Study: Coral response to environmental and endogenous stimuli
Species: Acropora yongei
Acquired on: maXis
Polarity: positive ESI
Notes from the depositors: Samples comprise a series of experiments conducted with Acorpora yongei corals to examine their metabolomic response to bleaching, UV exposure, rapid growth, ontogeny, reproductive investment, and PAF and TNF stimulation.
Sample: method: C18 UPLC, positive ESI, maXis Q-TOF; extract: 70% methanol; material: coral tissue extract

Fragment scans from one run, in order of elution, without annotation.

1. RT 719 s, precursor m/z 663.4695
m=663.4614 h=49
m=609.4163 h=23
m=608.3904 h=23
m=607.3900 h=60
m=554.3360 h=17
m=552.3340 h=47
m=551.4058 h=19
m=551.3297 h=100
m=496.6944 h=18
m=496.2623 h=38
m=495.2692 h=50
m=352.9176 h=25
m=226.9519 h=51
m=158.9639 h=18

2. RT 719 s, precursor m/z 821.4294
m=693.7903 h=9
m=687.4345 h=10
m=686.4373 h=41
m=685.4372 h=100
m=570.8660 h=9
m=472.9108 h=10
m=447.9061 h=8
m=411.8784 h=9
m=242.9324 h=16
m=226.9505 h=13
m=200.9609 h=13
m=162.1280 h=10
m=157.1668 h=9
m=123.0425 h=9

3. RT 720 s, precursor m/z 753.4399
m=712.3689 h=13
m=711.3897 h=12
m=710.3856 h=26
m=709.3828 h=14
m=687.4457 h=23
m=686.4428 h=47
m=685.4412 h=100
m=663.8467 h=12
m=620.5206 h=11
m=470.8609 h=11
m=422.8716 h=11
m=352.9224 h=17
m=305.0144 h=11
m=226.9502 h=83

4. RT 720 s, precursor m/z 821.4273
m=819.7880 h=14
m=687.4699 h=11
m=686.4434 h=52
m=685.4388 h=100
m=599.8590 h=12
m=472.9035 h=14
m=430.9113 h=18
m=394.9107 h=14
m=307.1557 h=11
m=294.9325 h=12
m=226.9544 h=25
m=200.9508 h=19
m=197.9743 h=12
m=158.9659 h=12

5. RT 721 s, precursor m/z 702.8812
m=430.9226 h=20
m=362.9270 h=38
m=294.9380 h=17
m=228.9566 h=6
m=227.9528 h=10
m=226.9520 h=100
m=158.9634 h=14

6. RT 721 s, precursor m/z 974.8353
m=703.8748 h=18
m=702.8602 h=19
m=634.8777 h=31
m=567.8861 h=21
m=566.8907 h=50
m=499.9023 h=20
m=498.8994 h=44
m=430.9150 h=100
m=363.9487 h=19
m=362.9275 h=45
m=313.1766 h=15
m=294.9443 h=26
m=226.9527 h=24
m=134.9996 h=16

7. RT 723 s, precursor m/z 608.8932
m=472.9173 h=9
m=338.9230 h=8
m=336.9303 h=12
m=283.1106 h=10
m=270.0184 h=12
m=265.9652 h=10
m=261.1064 h=8
m=226.9501 h=19
m=202.9866 h=9
m=200.9516 h=100
m=194.0423 h=9
m=190.0103 h=9
m=179.0703 h=9
m=135.0020 h=8

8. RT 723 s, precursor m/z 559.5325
m=473.3372 h=28
m=385.1817 h=27
m=370.0304 h=30
m=366.8979 h=33
m=347.1649 h=28
m=308.9607 h=34
m=226.9503 h=88
m=226.0615 h=37
m=216.9238 h=73
m=200.9502 h=78
m=178.1314 h=29
m=158.9641 h=100
m=147.0042 h=39
m=132.9814 h=40

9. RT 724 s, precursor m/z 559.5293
m=548.7699 h=37
m=434.9084 h=35
m=366.9088 h=35
m=343.2227 h=39
m=310.9012 h=36
m=285.0423 h=35
m=249.1419 h=34
m=226.9505 h=68
m=218.9152 h=40
m=217.9396 h=34
m=216.9398 h=38
m=216.9203 h=39
m=200.9536 h=80
m=158.9645 h=100

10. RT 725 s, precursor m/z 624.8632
m=404.8941 h=13
m=354.8977 h=14
m=336.9213 h=19
m=294.9406 h=19
m=283.2643 h=14
m=269.9886 h=14
m=226.9520 h=100
m=218.9145 h=27
m=216.9267 h=32
m=202.9778 h=15
m=200.9538 h=37
m=183.0009 h=16
m=158.9610 h=45
m=129.9917 h=14

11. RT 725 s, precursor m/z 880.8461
m=859.7598 h=27
m=815.7038 h=32
m=810.6926 h=27
m=744.8433 h=32
m=676.8685 h=44
m=673.8751 h=33
m=609.8771 h=38
m=608.8737 h=67
m=469.9242 h=39
m=430.9151 h=71
m=362.9220 h=40
m=270.9705 h=29
m=226.9504 h=100
m=217.1046 h=45

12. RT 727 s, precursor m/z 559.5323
m=557.4343 h=93
m=556.2836 h=58
m=352.9041 h=62
m=276.9340 h=58
m=267.1005 h=62
m=263.1600 h=64
m=230.9240 h=57
m=226.9526 h=86
m=219.9169 h=58
m=217.1192 h=61
m=216.9213 h=85
m=200.9548 h=100
m=197.0127 h=65
m=90.9767 h=67

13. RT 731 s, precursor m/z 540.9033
m=539.3239 h=15
m=539.2684 h=21
m=418.8525 h=15
m=407.2003 h=16
m=353.2800 h=16
m=336.9215 h=15
m=242.9225 h=15
m=226.9479 h=20
m=200.9512 h=100
m=191.1118 h=18
m=181.0811 h=15
m=158.9619 h=17
m=135.0065 h=16
m=90.9792 h=15

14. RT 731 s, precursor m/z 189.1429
m=189.1400 h=7
m=175.1319 h=9
m=174.1147 h=9
m=173.1039 h=16
m=172.1083 h=9
m=159.1005 h=9
m=150.1218 h=8
m=149.1200 h=40
m=148.1055 h=9
m=135.1034 h=7
m=134.0951 h=100
m=133.0777 h=10
m=117.0588 h=10
m=108.0802 h=10

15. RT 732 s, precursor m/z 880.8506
m=744.8524 h=20
m=741.8933 h=26
m=624.8486 h=20
m=609.8598 h=26
m=608.8780 h=32
m=541.8981 h=19
m=540.8877 h=20
m=498.8932 h=40
m=472.9100 h=21
m=378.9922 h=23
m=362.9259 h=28
m=226.9490 h=100
m=217.1040 h=26
m=200.9444 h=20

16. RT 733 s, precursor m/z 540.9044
m=378.9152 h=18
m=270.9776 h=16
m=266.9760 h=19
m=251.0969 h=16
m=229.0427 h=16
m=227.9476 h=26
m=226.9470 h=34
m=225.9539 h=16
m=203.0661 h=17
m=201.9512 h=35
m=200.9533 h=100
m=181.0974 h=16
m=132.9883 h=36
m=129.9865 h=19

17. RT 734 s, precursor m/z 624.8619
m=622.3327 h=11
m=621.4146 h=11
m=590.8766 h=11
m=386.1901 h=13
m=362.9372 h=12
m=352.9012 h=14
m=311.2894 h=12
m=283.9297 h=12
m=226.9539 h=100
m=218.9222 h=25
m=217.9175 h=10
m=216.9214 h=37
m=200.9538 h=20
m=135.0001 h=20

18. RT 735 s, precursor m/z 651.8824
m=404.1883 h=19
m=362.9332 h=35
m=316.2282 h=19
m=309.8829 h=19
m=265.9571 h=17
m=245.9871 h=22
m=244.9778 h=18
m=243.9810 h=20
m=243.9427 h=24
m=242.9261 h=23
m=231.0632 h=16
m=226.9514 h=100
m=216.9315 h=16
m=90.9760 h=17

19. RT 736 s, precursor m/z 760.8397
m=488.8688 h=19
m=447.8845 h=20
m=430.9006 h=24
m=422.8787 h=31
m=420.8877 h=47
m=362.9299 h=27
m=352.8965 h=51
m=336.9287 h=25
m=294.9403 h=36
m=265.9615 h=23
m=226.9512 h=100
m=216.9240 h=43
m=159.9709 h=18
m=158.9599 h=27

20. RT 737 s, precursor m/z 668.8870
m=635.8737 h=28
m=567.9160 h=17
m=537.9172 h=18
m=535.0593 h=18
m=498.9033 h=34
m=432.9495 h=17
m=430.9219 h=43
m=396.8827 h=31
m=362.9230 h=62
m=332.9092 h=18
m=294.9469 h=27
m=228.9559 h=17
m=226.9521 h=100
m=158.9663 h=29

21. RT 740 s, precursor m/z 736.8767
m=596.0513 h=15
m=534.9424 h=14
m=532.9144 h=13
m=530.8597 h=17
m=498.9092 h=14
m=430.9171 h=63
m=395.8908 h=15
m=362.9323 h=53
m=300.9810 h=14
m=294.9395 h=16
m=270.9905 h=16
m=238.2750 h=14
m=226.9534 h=100
m=158.9651 h=14

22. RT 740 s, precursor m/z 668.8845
m=634.8745 h=24
m=466.1939 h=14
m=464.9014 h=15
m=431.9051 h=15
m=430.9176 h=65
m=393.3132 h=17
m=372.1619 h=15
m=363.9228 h=15
m=362.9325 h=35
m=294.9398 h=16
m=227.9565 h=14
m=226.9504 h=100
m=218.9164 h=15
m=158.9657 h=39

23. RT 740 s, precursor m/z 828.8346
m=651.8796 h=20
m=608.8690 h=26
m=498.8895 h=18
m=472.9086 h=21
m=430.9062 h=49
m=420.8824 h=25
m=385.1738 h=17
m=362.9261 h=24
m=354.8854 h=19
m=352.8913 h=27
m=226.9520 h=100
m=216.9241 h=29
m=176.9831 h=17
m=158.9601 h=20

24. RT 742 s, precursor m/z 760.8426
m=503.8728 h=21
m=488.8738 h=29
m=430.9131 h=29
m=420.8842 h=30
m=366.8946 h=21
m=362.9324 h=24
m=354.8913 h=56
m=352.8939 h=52
m=336.9242 h=19
m=273.1115 h=18
m=226.9523 h=100
m=216.9229 h=23
m=200.9493 h=32
m=158.9655 h=36

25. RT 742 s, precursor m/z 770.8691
m=734.7942 h=6
m=526.9970 h=5
m=498.9024 h=8
m=465.2164 h=6
m=441.2963 h=6
m=431.9129 h=5
m=430.9151 h=23
m=364.9233 h=6
m=363.9246 h=9
m=362.9286 h=56
m=294.9401 h=37
m=227.9570 h=8
m=226.9513 h=100
m=158.9651 h=10

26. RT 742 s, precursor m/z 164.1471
m=162.1278 h=7
m=149.1187 h=36
m=148.1114 h=13
m=147.1061 h=8
m=136.1076 h=10
m=135.1055 h=100
m=134.0969 h=76
m=132.1043 h=7
m=122.0971 h=7
m=121.1052 h=6
m=121.0811 h=7
m=120.0799 h=12
m=118.0649 h=7
m=107.0731 h=7

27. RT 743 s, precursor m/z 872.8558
m=673.8680 h=19
m=634.9061 h=16
m=600.8436 h=19
m=598.8457 h=30
m=566.8929 h=34
m=546.8069 h=16
m=473.9451 h=17
m=430.9219 h=29
m=430.8976 h=19
m=362.9300 h=19
m=309.1996 h=17
m=294.9444 h=19
m=228.9560 h=25
m=226.9520 h=100

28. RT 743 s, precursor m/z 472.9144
m=442.4174 h=19
m=393.1528 h=11
m=343.1801 h=11
m=339.9361 h=15
m=336.9227 h=11
m=286.0458 h=15
m=268.9673 h=13
m=265.9664 h=14
m=226.9482 h=35
m=204.0719 h=20
m=200.9545 h=100
m=158.9682 h=12
m=135.0054 h=27
m=129.9855 h=12

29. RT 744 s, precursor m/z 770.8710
m=566.8975 h=6
m=498.9055 h=15
m=437.8796 h=4
m=431.9173 h=8
m=430.9159 h=22
m=364.9315 h=7
m=362.9276 h=46
m=294.9401 h=21
m=239.9658 h=5
m=227.9611 h=8
m=226.9525 h=100
m=200.9632 h=5
m=158.9651 h=13
m=90.9760 h=8

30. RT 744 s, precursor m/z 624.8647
m=528.9093 h=14
m=412.8808 h=15
m=407.1866 h=16
m=353.1025 h=13
m=351.0450 h=14
m=336.9351 h=14
m=320.1865 h=13
m=294.9418 h=13
m=270.9919 h=17
m=226.9519 h=100
m=219.0559 h=14
m=216.9248 h=60
m=213.0069 h=14
m=158.9649 h=45

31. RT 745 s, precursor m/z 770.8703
m=702.8514 h=6
m=566.8815 h=7
m=500.9122 h=5
m=498.9122 h=9
m=474.9338 h=5
m=443.3224 h=5
m=430.9162 h=24
m=362.9276 h=59
m=294.9415 h=16
m=254.7376 h=5
m=227.9537 h=6
m=226.9529 h=100
m=158.9633 h=11
m=129.9879 h=5

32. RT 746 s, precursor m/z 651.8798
m=648.9234 h=17
m=634.3646 h=13
m=616.3885 h=15
m=559.8778 h=17
m=453.3515 h=13
m=420.8731 h=13
m=336.9366 h=27
m=294.9396 h=14
m=243.9429 h=29
m=226.9525 h=100
m=221.1107 h=13
m=200.9553 h=33
m=158.9648 h=12
m=106.9520 h=13

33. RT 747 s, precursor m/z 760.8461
m=540.9056 h=18
m=488.8718 h=18
m=430.9168 h=32
m=420.8873 h=20
m=362.9295 h=33
m=352.9000 h=31
m=308.1745 h=20
m=303.1641 h=14
m=294.9398 h=16
m=270.9734 h=19
m=239.1240 h=15
m=226.9505 h=100
m=200.9563 h=37
m=135.0042 h=15

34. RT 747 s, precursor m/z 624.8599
m=375.9539 h=10
m=336.9382 h=14
m=311.9276 h=10
m=305.9565 h=16
m=298.9100 h=11
m=270.9802 h=13
m=235.1247 h=11
m=226.9519 h=100
m=218.9167 h=13
m=217.9314 h=9
m=216.9225 h=52
m=200.9546 h=13
m=159.9631 h=9
m=158.9644 h=16

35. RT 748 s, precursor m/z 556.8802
m=553.3672 h=15
m=490.3251 h=18
m=366.8951 h=14
m=352.8947 h=14
m=279.1261 h=13
m=235.0631 h=16
m=230.9303 h=13
m=227.9623 h=17
m=226.9509 h=100
m=219.9185 h=14
m=218.9150 h=17
m=216.9220 h=52
m=158.9662 h=33
m=135.0016 h=14

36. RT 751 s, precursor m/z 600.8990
m=532.3320 h=12
m=436.8917 h=12
m=430.9675 h=14
m=430.9186 h=26
m=362.9280 h=36
m=336.9442 h=13
m=328.1904 h=13
m=326.8992 h=13
m=270.9680 h=12
m=268.9603 h=12
m=243.9460 h=14
m=239.9619 h=15
m=227.9509 h=19
m=226.9519 h=100

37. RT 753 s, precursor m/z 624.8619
m=404.9435 h=18
m=352.8930 h=31
m=336.9343 h=48
m=316.0927 h=17
m=227.9504 h=21
m=226.9525 h=100
m=216.9235 h=52
m=208.9477 h=18
m=201.9477 h=15
m=200.9498 h=34
m=172.9846 h=15
m=158.9650 h=47
m=150.1263 h=18
m=123.0422 h=19

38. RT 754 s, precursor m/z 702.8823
m=430.9149 h=9
m=363.9297 h=4
m=362.9262 h=23
m=295.9707 h=4
m=294.9374 h=20
m=227.9549 h=5
m=226.9510 h=100
m=158.9626 h=18
m=90.9772 h=6

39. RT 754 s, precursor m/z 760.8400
m=676.8666 h=22
m=633.9144 h=19
m=624.8401 h=29
m=566.8918 h=21
m=557.8693 h=19
m=498.8928 h=29
m=490.8606 h=18
m=488.8776 h=28
m=430.9122 h=100
m=420.8839 h=33
m=362.9200 h=40
m=352.8986 h=27
m=270.9821 h=21
m=226.9513 h=78

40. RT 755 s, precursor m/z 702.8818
m=362.9250 h=20
m=294.9408 h=12
m=227.9479 h=4
m=226.9511 h=100
m=158.9613 h=11

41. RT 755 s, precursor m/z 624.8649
m=623.3615 h=21
m=622.4289 h=18
m=352.8967 h=25
m=345.1796 h=18
m=336.9243 h=21
m=298.9165 h=18
m=228.9501 h=20
m=226.9497 h=100
m=218.9205 h=31
m=216.9228 h=83
m=200.9474 h=27
m=158.9630 h=65
m=148.9333 h=17
m=135.0108 h=21

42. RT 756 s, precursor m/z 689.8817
m=687.3533 h=22
m=620.9143 h=15
m=498.9038 h=14
m=488.8761 h=22
m=430.9109 h=26
m=422.8819 h=20
m=420.8927 h=48
m=362.9328 h=33
m=316.6969 h=17
m=265.9651 h=16
m=243.9545 h=17
m=226.9511 h=100
m=216.9202 h=36
m=200.9465 h=16

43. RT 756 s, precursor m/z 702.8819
m=430.9155 h=12
m=362.9256 h=18
m=294.9394 h=17
m=226.9518 h=100
m=158.9634 h=14

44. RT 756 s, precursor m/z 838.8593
m=702.8638 h=11
m=685.4575 h=8
m=634.8865 h=10
m=566.8966 h=17
m=498.9024 h=37
m=432.9178 h=12
m=431.9199 h=12
m=430.9150 h=95
m=363.9312 h=13
m=362.9274 h=100
m=294.9383 h=23
m=242.9275 h=11
m=226.9521 h=67
m=175.0770 h=9

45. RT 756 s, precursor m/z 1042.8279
m=838.8672 h=40
m=770.8611 h=34
m=703.8787 h=31
m=702.8593 h=73
m=634.8875 h=60
m=567.8881 h=19
m=566.8835 h=73
m=498.9095 h=49
m=430.9084 h=62
m=362.9304 h=55
m=294.9320 h=19
m=265.9626 h=35
m=226.9530 h=100
m=158.9653 h=69

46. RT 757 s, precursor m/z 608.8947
m=583.9048 h=16
m=578.3731 h=21
m=530.8774 h=15
m=430.9080 h=17
m=406.9580 h=15
m=404.9165 h=56
m=383.4461 h=15
m=338.9707 h=16
m=337.9279 h=23
m=336.9271 h=100
m=270.9785 h=27
m=249.1646 h=14
m=226.9527 h=49
m=200.9525 h=91

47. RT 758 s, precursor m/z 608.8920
m=472.9186 h=19
m=447.9001 h=17
m=406.9412 h=15
m=404.9147 h=25
m=336.9265 h=100
m=294.9389 h=15
m=270.9787 h=25
m=265.9943 h=14
m=265.9631 h=25
m=226.9518 h=49
m=202.9551 h=13
m=200.9509 h=49
m=158.9632 h=30
m=133.9837 h=12

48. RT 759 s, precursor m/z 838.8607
m=702.8680 h=18
m=567.8799 h=9
m=566.8889 h=26
m=498.9048 h=27
m=465.2354 h=10
m=432.9201 h=9
m=431.9156 h=17
m=430.9138 h=100
m=369.2032 h=9
m=363.9246 h=10
m=362.9250 h=95
m=336.9167 h=8
m=294.9364 h=13
m=226.9485 h=72

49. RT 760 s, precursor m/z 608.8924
m=404.9138 h=30
m=336.9297 h=14
m=270.9745 h=23
m=268.9353 h=23
m=265.9589 h=27
m=226.9477 h=60
m=209.0763 h=18
m=202.9521 h=16
m=201.9554 h=37
m=200.9506 h=100
m=158.9634 h=40
m=135.0027 h=29
m=133.9975 h=18
m=129.9868 h=18

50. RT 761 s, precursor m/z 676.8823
m=405.9074 h=14
m=404.9120 h=16
m=402.0514 h=13
m=362.9153 h=21
m=362.0375 h=15
m=336.9237 h=63
m=331.1848 h=16
m=307.1470 h=13
m=270.9750 h=15
m=268.9445 h=25
m=265.9603 h=39
m=226.9537 h=25
m=200.9509 h=100
m=158.9638 h=13

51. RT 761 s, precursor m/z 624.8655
m=560.5005 h=15
m=496.8239 h=16
m=490.8755 h=15
m=362.9270 h=29
m=336.9366 h=18
m=308.8969 h=14
m=294.9479 h=16
m=286.9570 h=14
m=230.9231 h=16
m=226.9505 h=100
m=216.9250 h=65
m=215.9870 h=14
m=200.9507 h=33
m=158.9729 h=18

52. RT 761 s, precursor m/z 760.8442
m=472.8944 h=34
m=441.8750 h=18
m=422.8839 h=20
m=421.9057 h=24
m=420.8851 h=37
m=404.9150 h=24
m=365.1417 h=20
m=352.8963 h=44
m=336.9184 h=23
m=265.9561 h=20
m=226.9520 h=100
m=216.9206 h=16
m=200.9473 h=30
m=134.9991 h=16

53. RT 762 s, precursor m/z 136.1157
m=134.0970 h=18
m=122.0935 h=9
m=121.0882 h=100
m=120.0803 h=62
m=119.0745 h=5
m=118.0620 h=4
m=106.0648 h=15
m=103.0539 h=5

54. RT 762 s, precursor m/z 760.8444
m=472.8976 h=13
m=430.9101 h=23
m=420.8902 h=27
m=362.9257 h=34
m=354.8952 h=13
m=353.0296 h=13
m=352.8975 h=20
m=284.9149 h=14
m=270.9937 h=13
m=226.9500 h=100
m=221.0801 h=13
m=216.9197 h=38
m=200.9586 h=14
m=158.9658 h=19

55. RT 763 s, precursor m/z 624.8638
m=472.8970 h=22
m=430.9241 h=21
m=420.8844 h=29
m=404.9215 h=20
m=362.9305 h=28
m=352.8907 h=46
m=350.9424 h=19
m=336.9272 h=32
m=270.9763 h=22
m=243.9375 h=19
m=226.9507 h=100
m=216.9250 h=24
m=158.9664 h=30
m=134.9948 h=19

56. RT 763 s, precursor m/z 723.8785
m=685.4340 h=24
m=608.8904 h=18
m=566.8878 h=15
m=541.9015 h=14
m=540.8890 h=15
m=516.8969 h=15
m=472.9064 h=15
m=467.3032 h=15
m=430.9212 h=20
m=404.9185 h=15
m=362.9280 h=19
m=271.0560 h=13
m=226.9499 h=100
m=158.9657 h=25

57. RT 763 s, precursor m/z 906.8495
m=712.8426 h=9
m=634.8836 h=26
m=626.8381 h=7
m=566.8918 h=20
m=498.9030 h=44
m=435.2262 h=8
m=432.9746 h=9
m=431.9200 h=17
m=430.9146 h=100
m=362.9302 h=52
m=294.9389 h=18
m=227.9524 h=8
m=226.9515 h=53
m=158.9685 h=14

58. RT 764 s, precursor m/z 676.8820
m=566.8860 h=26
m=540.8909 h=37
m=472.9042 h=30
m=416.2761 h=19
m=404.9140 h=76
m=401.9513 h=20
m=362.9298 h=30
m=338.9316 h=30
m=336.9254 h=100
m=294.9419 h=25
m=265.9612 h=18
m=227.9695 h=20
m=226.9524 h=66
m=200.9517 h=40

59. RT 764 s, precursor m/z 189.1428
m=189.1399 h=37
m=173.1027 h=18
m=159.0962 h=27
m=150.1217 h=17
m=149.1209 h=54
m=147.0940 h=15
m=146.1012 h=16
m=145.0878 h=14
m=141.0672 h=14
m=136.1052 h=17
m=135.1029 h=16
m=134.0968 h=100
m=117.0572 h=15
m=106.0667 h=16

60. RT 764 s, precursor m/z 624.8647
m=622.4534 h=23
m=498.9186 h=20
m=405.9180 h=19
m=341.3614 h=21
m=336.9226 h=28
m=286.9083 h=19
m=227.9544 h=28
m=226.9520 h=100
m=216.9219 h=39
m=207.9597 h=22
m=200.9544 h=27
m=158.9615 h=27
m=145.9617 h=19
m=129.9856 h=18

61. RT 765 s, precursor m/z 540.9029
m=539.2371 h=13
m=504.8158 h=12
m=398.8668 h=12
m=379.9234 h=9
m=335.7214 h=11
m=269.9762 h=10
m=268.9471 h=8
m=226.9499 h=14
m=214.2103 h=14
m=200.9524 h=100
m=197.9739 h=10
m=158.9624 h=25
m=135.0049 h=44
m=129.9875 h=13

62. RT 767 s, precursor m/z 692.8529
m=555.3734 h=13
m=537.8187 h=15
m=422.8826 h=12
m=362.9311 h=21
m=353.8941 h=13
m=352.8996 h=39
m=294.9388 h=18
m=226.9504 h=100
m=218.9237 h=12
m=217.9311 h=14
m=216.9193 h=25
m=200.9520 h=15
m=195.1055 h=11
m=158.9651 h=18

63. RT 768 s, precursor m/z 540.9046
m=538.3286 h=11
m=404.3158 h=12
m=281.1494 h=12
m=270.9743 h=15
m=265.9591 h=21
m=242.9218 h=11
m=238.9492 h=12
m=226.9518 h=14
m=221.9697 h=14
m=200.9529 h=100
m=197.9824 h=15
m=158.9641 h=14
m=135.0048 h=38
m=129.9849 h=28

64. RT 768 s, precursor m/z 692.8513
m=502.8802 h=13
m=476.8814 h=13
m=472.9093 h=16
m=420.8800 h=36
m=362.9290 h=28
m=352.9023 h=16
m=294.9412 h=14
m=286.9184 h=16
m=226.9527 h=100
m=216.9229 h=29
m=200.9514 h=28
m=159.9660 h=18
m=158.9644 h=32
m=90.9778 h=17

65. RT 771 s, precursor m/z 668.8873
m=665.3167 h=14
m=635.8813 h=24
m=570.8629 h=16
m=566.9082 h=16
m=498.9037 h=31
m=462.8672 h=15
m=430.9161 h=52
m=362.9263 h=35
m=302.9868 h=14
m=294.9402 h=19
m=242.9331 h=16
m=226.9478 h=100
m=200.9557 h=25
m=158.9650 h=16

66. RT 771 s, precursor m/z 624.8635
m=474.9073 h=17
m=420.8896 h=18
m=417.2859 h=17
m=368.8902 h=18
m=363.9340 h=18
m=354.8816 h=19
m=352.8896 h=34
m=349.9364 h=18
m=226.9477 h=100
m=218.9265 h=24
m=216.9212 h=39
m=200.9483 h=16
m=158.9650 h=17
m=90.9773 h=21

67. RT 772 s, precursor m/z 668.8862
m=666.4338 h=12
m=567.8929 h=15
m=566.8914 h=20
m=498.9042 h=13
m=487.1954 h=12
m=433.9117 h=13
m=431.9093 h=20
m=430.9130 h=48
m=362.9260 h=38
m=263.1611 h=12
m=242.9230 h=12
m=227.9534 h=12
m=226.9514 h=100
m=158.9642 h=19

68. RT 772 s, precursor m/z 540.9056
m=538.5920 h=12
m=510.3505 h=14
m=499.3059 h=12
m=404.2325 h=14
m=353.1703 h=11
m=298.9221 h=11
m=289.1385 h=12
m=278.8926 h=11
m=270.9665 h=14
m=265.9534 h=15
m=226.9478 h=13
m=200.9523 h=100
m=160.9630 h=13
m=135.0033 h=26

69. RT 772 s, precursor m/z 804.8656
m=770.8636 h=21
m=703.8643 h=18
m=702.8557 h=38
m=635.0162 h=16
m=598.8656 h=18
m=566.8853 h=34
m=430.9139 h=23
m=363.9479 h=16
m=362.9250 h=100
m=294.9474 h=16
m=226.9493 h=86
m=202.9829 h=17
m=158.9629 h=17
m=90.9827 h=22

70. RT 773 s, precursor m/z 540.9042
m=411.2300 h=13
m=336.9234 h=14
m=311.0206 h=13
m=270.9787 h=30
m=226.9512 h=29
m=201.9555 h=17
m=200.9810 h=15
m=200.9523 h=100
m=187.0316 h=15
m=164.0842 h=14
m=158.9610 h=24
m=135.0049 h=30
m=132.9927 h=13
m=129.9872 h=14

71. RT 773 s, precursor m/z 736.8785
m=702.8696 h=22
m=634.8851 h=18
m=566.8965 h=30
m=557.9364 h=18
m=498.8963 h=29
m=430.9120 h=69
m=378.9146 h=18
m=362.9234 h=88
m=341.0435 h=19
m=312.9505 h=17
m=296.0602 h=18
m=227.9623 h=17
m=226.9521 h=100
m=158.9649 h=36

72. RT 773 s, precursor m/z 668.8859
m=666.8674 h=20
m=665.4395 h=23
m=634.8805 h=27
m=564.7546 h=19
m=499.9018 h=31
m=498.9035 h=44
m=462.8864 h=20
m=431.9212 h=25
m=430.9159 h=68
m=364.9292 h=23
m=362.9271 h=41
m=294.9370 h=49
m=226.9511 h=100
m=158.9637 h=33

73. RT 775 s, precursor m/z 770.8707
m=755.8924 h=5
m=634.4408 h=5
m=608.8776 h=6
m=498.9120 h=13
m=431.9135 h=8
m=430.9119 h=47
m=363.9330 h=6
m=362.9252 h=49
m=294.9399 h=30
m=227.9592 h=8
m=226.9506 h=100
m=200.9498 h=9
m=158.9636 h=16
m=135.0084 h=5

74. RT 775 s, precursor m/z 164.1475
m=164.1437 h=24
m=150.1180 h=8
m=149.1181 h=16
m=148.1107 h=27
m=136.1052 h=15
m=135.1029 h=100
m=134.0959 h=58
m=133.0683 h=5
m=121.0868 h=7
m=120.0791 h=15
m=108.0759 h=5
m=107.0711 h=5
m=106.0640 h=5
m=91.0531 h=5

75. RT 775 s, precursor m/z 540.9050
m=538.3252 h=17
m=465.2733 h=13
m=339.1714 h=18
m=339.0284 h=14
m=329.2355 h=17
m=270.9780 h=25
m=265.9681 h=13
m=226.9511 h=28
m=203.0598 h=17
m=200.9520 h=100
m=158.9667 h=33
m=135.0050 h=35
m=132.9834 h=14
m=129.9898 h=17

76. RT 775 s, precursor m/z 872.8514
m=701.9661 h=18
m=666.8564 h=15
m=635.1528 h=16
m=566.8820 h=18
m=515.9100 h=23
m=498.8885 h=27
m=430.9143 h=28
m=362.9261 h=33
m=294.9343 h=15
m=277.1741 h=19
m=270.9717 h=17
m=249.1605 h=15
m=226.9502 h=100
m=216.9182 h=19

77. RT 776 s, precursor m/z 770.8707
m=666.8428 h=4
m=566.8835 h=9
m=498.9001 h=13
m=488.8750 h=4
m=430.9095 h=55
m=420.8724 h=4
m=364.9155 h=4
m=362.9249 h=56
m=294.9357 h=30
m=265.1365 h=5
m=256.8354 h=4
m=227.9586 h=9
m=226.9502 h=100
m=158.9609 h=13

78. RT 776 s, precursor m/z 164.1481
m=162.1261 h=7
m=150.1249 h=6
m=149.1169 h=22
m=148.1098 h=32
m=146.0972 h=6
m=136.1092 h=14
m=135.1033 h=100
m=134.0955 h=92
m=123.0940 h=7
m=121.0860 h=6
m=120.0792 h=20
m=108.0712 h=7
m=107.0715 h=19
m=94.0740 h=7

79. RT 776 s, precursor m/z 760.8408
m=556.8668 h=37
m=540.8672 h=33
m=498.8955 h=35
m=488.8694 h=77
m=472.8970 h=23
m=430.9169 h=54
m=421.9142 h=27
m=420.8785 h=99
m=376.0625 h=20
m=362.9230 h=26
m=352.8938 h=33
m=294.9413 h=43
m=226.9483 h=100
m=158.9627 h=21

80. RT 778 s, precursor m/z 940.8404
m=938.7465 h=17
m=844.4888 h=19
m=801.6761 h=17
m=786.7072 h=18
m=672.0547 h=16
m=664.8923 h=15
m=634.8414 h=16
m=532.8470 h=16
m=430.9196 h=61
m=362.9282 h=42
m=294.9364 h=19
m=228.9539 h=22
m=226.9508 h=100
m=218.9210 h=20

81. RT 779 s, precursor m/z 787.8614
m=605.8950 h=19
m=584.9760 h=19
m=515.8961 h=35
m=505.8694 h=21
m=498.8885 h=19
m=447.9048 h=27
m=446.8914 h=26
m=443.9521 h=17
m=430.9180 h=33
m=352.8940 h=21
m=310.9161 h=18
m=268.9264 h=16
m=227.9528 h=18
m=226.9481 h=100

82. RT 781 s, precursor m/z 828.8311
m=682.8468 h=29
m=676.8889 h=16
m=498.8868 h=15
m=485.9099 h=18
m=430.9128 h=39
m=421.8743 h=16
m=420.9602 h=17
m=420.8778 h=75
m=363.9371 h=16
m=362.9258 h=28
m=352.8960 h=28
m=255.1140 h=16
m=226.9510 h=100
m=158.9658 h=32

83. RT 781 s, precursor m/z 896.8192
m=761.9285 h=20
m=692.8256 h=29
m=670.5875 h=17
m=634.8927 h=18
m=566.8829 h=22
m=557.8980 h=19
m=556.8644 h=20
m=430.9149 h=52
m=377.3003 h=18
m=362.9320 h=29
m=336.9282 h=21
m=294.9273 h=17
m=226.9512 h=100
m=158.9672 h=23

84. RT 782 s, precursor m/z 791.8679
m=770.8428 h=25
m=634.9049 h=39
m=517.8776 h=22
m=466.2054 h=19
m=453.3099 h=22
m=379.9294 h=18
m=363.9406 h=20
m=362.9272 h=32
m=283.1163 h=19
m=270.9786 h=21
m=265.9581 h=21
m=227.9678 h=26
m=226.9491 h=100
m=158.9633 h=35

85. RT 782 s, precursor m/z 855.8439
m=634.8544 h=23
m=585.8801 h=16
m=582.8693 h=24
m=499.8979 h=16
m=498.9283 h=15
m=498.8928 h=15
m=447.9047 h=22
m=446.8880 h=18
m=430.9248 h=18
m=362.9266 h=26
m=287.1118 h=16
m=242.9272 h=21
m=226.9505 h=100
m=200.9523 h=26

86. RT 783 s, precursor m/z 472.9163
m=471.3692 h=29
m=405.1951 h=26
m=327.1776 h=26
m=318.7976 h=28
m=242.9333 h=26
m=240.2360 h=26
m=226.9529 h=39
m=200.9531 h=100
m=197.9681 h=32
m=158.9597 h=32
m=135.0017 h=34
m=132.9929 h=31
m=132.9699 h=29
m=129.9874 h=26

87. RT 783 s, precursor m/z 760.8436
m=472.8985 h=29
m=430.9190 h=23
m=420.8835 h=43
m=404.9188 h=17
m=366.9017 h=16
m=362.9284 h=37
m=352.8987 h=44
m=336.9267 h=25
m=294.9365 h=20
m=270.9771 h=23
m=226.9509 h=100
m=218.9224 h=15
m=216.9216 h=16
m=158.9645 h=27

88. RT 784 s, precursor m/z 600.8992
m=503.8945 h=8
m=500.8969 h=8
m=498.9055 h=16
m=432.9399 h=10
m=431.9240 h=9
m=430.9147 h=46
m=396.2118 h=8
m=365.9529 h=9
m=362.9278 h=30
m=336.9255 h=12
m=226.9519 h=100
m=200.9553 h=9
m=159.9679 h=8
m=158.9644 h=27

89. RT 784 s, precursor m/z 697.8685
m=692.8264 h=26
m=626.8432 h=18
m=493.1458 h=20
m=430.9132 h=24
m=423.8900 h=18
m=422.8821 h=20
m=421.8928 h=18
m=381.2975 h=19
m=362.9251 h=37
m=354.8895 h=42
m=249.1548 h=18
m=228.9613 h=23
m=226.9506 h=100
m=200.9474 h=18

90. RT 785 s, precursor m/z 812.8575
m=718.8512 h=20
m=676.8691 h=30
m=608.8850 h=20
m=540.8892 h=31
m=472.9042 h=75
m=469.9334 h=18
m=441.9513 h=17
m=430.9033 h=30
m=404.9194 h=36
m=362.9312 h=60
m=336.9247 h=39
m=268.9630 h=18
m=242.9325 h=23
m=226.9529 h=100

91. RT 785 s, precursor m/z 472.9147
m=437.2112 h=22
m=361.2208 h=18
m=355.9861 h=13
m=295.1468 h=15
m=283.8376 h=17
m=265.9583 h=16
m=226.9508 h=19
m=200.9529 h=100
m=198.9939 h=17
m=160.9611 h=15
m=158.9625 h=19
m=135.0011 h=15
m=132.9630 h=18
m=129.9876 h=17
